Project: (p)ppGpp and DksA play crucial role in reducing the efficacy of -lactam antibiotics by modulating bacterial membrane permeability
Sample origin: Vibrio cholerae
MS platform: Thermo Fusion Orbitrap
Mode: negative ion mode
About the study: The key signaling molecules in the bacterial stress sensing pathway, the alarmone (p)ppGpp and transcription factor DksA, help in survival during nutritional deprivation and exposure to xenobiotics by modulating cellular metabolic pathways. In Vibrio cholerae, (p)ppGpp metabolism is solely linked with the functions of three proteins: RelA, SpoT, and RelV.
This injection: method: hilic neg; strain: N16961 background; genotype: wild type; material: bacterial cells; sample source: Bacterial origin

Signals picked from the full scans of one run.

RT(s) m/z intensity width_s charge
584 130.041 6.0e3 253 -
586 524.772 7.9e3 60 -
586 380.889 5.7e3 16 -
588 127.001 4.3e4 30 -
588 312.172 8.2e3 207 -
588 370.891 7.2e3 262 -
588 522.780 6.1e3 145 -
588 622.749 6.1e3 50 -
588 588.751 6.1e3 131 -
588 490.774 5.9e3 378 -
590 113.061 6.2e3 191 -
590 326.111 5.7e3 339 -
591 155.010 6.0e3 158 -
591 85.029 5.8e3 96 -
591 354.820 5.1e3 80 -
593 338.893 5.2e3 12 -
595 232.979 5.3e3 159 -
597 110.899 4.4e4 156 -
597 134.036 9.0e3 376 -
597 112.040 7.0e3 321 -
597 157.052 5.0e3 18 -
598 127.001 4.0e4 12 -
598 272.838 5.3e3 252 -
598 117.955 4.9e3 44 -
600 83.025 4.4e4 28 -
600 134.047 3.9e4 30 -
600 82.030 8.7e3 170 -
600 624.746 6.6e3 57 -
602 526.769 8.1e3 74 -
602 339.200 8.1e3 67 -
602 111.045 5.8e3 12 -
602 402.756 5.1e3 18 -
604 294.903 4.6e4 751 -
604 490.857 1.2e4 555 -
606 466.870 9.8e3 216 -
606 436.753 5.2e3 34 -
607 72.009 5.3e3 166 -
609 134.944 6.3e3 25 -
611 158.090 6.3e3 89 -
613 148.051 7.9e3 96 -
